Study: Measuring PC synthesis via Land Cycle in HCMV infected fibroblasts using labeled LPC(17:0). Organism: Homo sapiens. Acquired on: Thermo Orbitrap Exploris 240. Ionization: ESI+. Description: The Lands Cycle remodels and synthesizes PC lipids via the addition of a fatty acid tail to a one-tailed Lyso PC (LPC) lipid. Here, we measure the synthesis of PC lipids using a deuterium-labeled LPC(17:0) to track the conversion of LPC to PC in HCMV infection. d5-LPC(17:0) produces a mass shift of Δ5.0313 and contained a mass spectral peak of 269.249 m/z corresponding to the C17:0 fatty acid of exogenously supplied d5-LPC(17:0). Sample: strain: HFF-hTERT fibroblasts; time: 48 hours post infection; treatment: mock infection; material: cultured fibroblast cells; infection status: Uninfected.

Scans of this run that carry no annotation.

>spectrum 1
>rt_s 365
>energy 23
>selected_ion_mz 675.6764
# mass	Relative intensity
86.9301	7.2
87.9644	7.2
117.0911	9.3
184.0731	100.0
185.0770	15.4
324.7625	7.4
338.3418	34.7
512.1826	9.1
$$$$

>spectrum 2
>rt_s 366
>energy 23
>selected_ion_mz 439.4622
# mass	Relative intensity
84.0616	65.8
89.0714	70.8
107.0569	69.7
188.1724	74.6
219.1741	100.0
259.9803	70.2
$$$$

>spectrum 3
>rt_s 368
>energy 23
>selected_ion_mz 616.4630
# mass	Relative intensity
89.0597	52.2
117.0910	100.0
134.9547	30.9
180.0242	39.6
293.1289	34.0
345.4296	39.8
409.1997	35.8
464.2725	31.6
501.1556	42.6
599.4368	47.3
$$$$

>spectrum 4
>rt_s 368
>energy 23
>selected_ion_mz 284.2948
# mass	Relative intensity
284.2946	100.0
$$$$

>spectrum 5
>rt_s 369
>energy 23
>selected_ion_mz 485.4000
# mass	Relative intensity
246.0628	100.0
469.8416	90.5
$$$$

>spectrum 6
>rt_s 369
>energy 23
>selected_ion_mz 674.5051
# mass	Relative intensity
92.0209	4.0
115.0753	4.6
117.0910	34.7
136.1313	3.6
175.1328	14.4
184.0733	100.0
185.0771	8.0
233.1745	10.3
331.2683	4.8
427.2679	4.7
579.6562	3.6
663.3379	4.2
$$$$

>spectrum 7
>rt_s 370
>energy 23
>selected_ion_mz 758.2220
# mass	Relative intensity
149.0449	9.6
184.0733	66.0
221.0844	11.7
239.0953	18.2
281.0515	28.8
299.0616	100.0
341.0179	10.7
355.0706	37.1
359.0284	33.9
415.0371	39.9
429.0887	57.7
503.1069	47.6
617.5131	21.3
758.2238	8.5
$$$$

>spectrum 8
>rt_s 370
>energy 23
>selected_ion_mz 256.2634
# mass	Relative intensity
256.2632	100.0
$$$$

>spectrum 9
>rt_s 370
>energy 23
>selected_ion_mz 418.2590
# mass	Relative intensity
58.9109	85.9
142.1257	79.6
262.1244	100.0
316.0452	87.9
323.7665	81.9
$$$$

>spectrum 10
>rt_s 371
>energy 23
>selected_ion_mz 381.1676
# mass	Relative intensity
93.9134	2.4
142.8515	1.8
224.8692	2.3
381.1672	100.0
$$$$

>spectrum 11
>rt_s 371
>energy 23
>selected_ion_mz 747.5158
# mass	Relative intensity
184.0733	100.0
185.0771	9.5
216.7729	3.9
220.8788	4.1
227.1443	4.2
291.0017	4.6
397.4533	4.4
404.3326	4.5
477.1897	4.0
606.5193	6.7
$$$$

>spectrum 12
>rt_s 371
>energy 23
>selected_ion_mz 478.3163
# mass	Relative intensity
59.9316	90.7
62.8880	92.2
67.9000	100.0
68.8895	93.8
95.9823	84.1
355.7148	90.2
$$$$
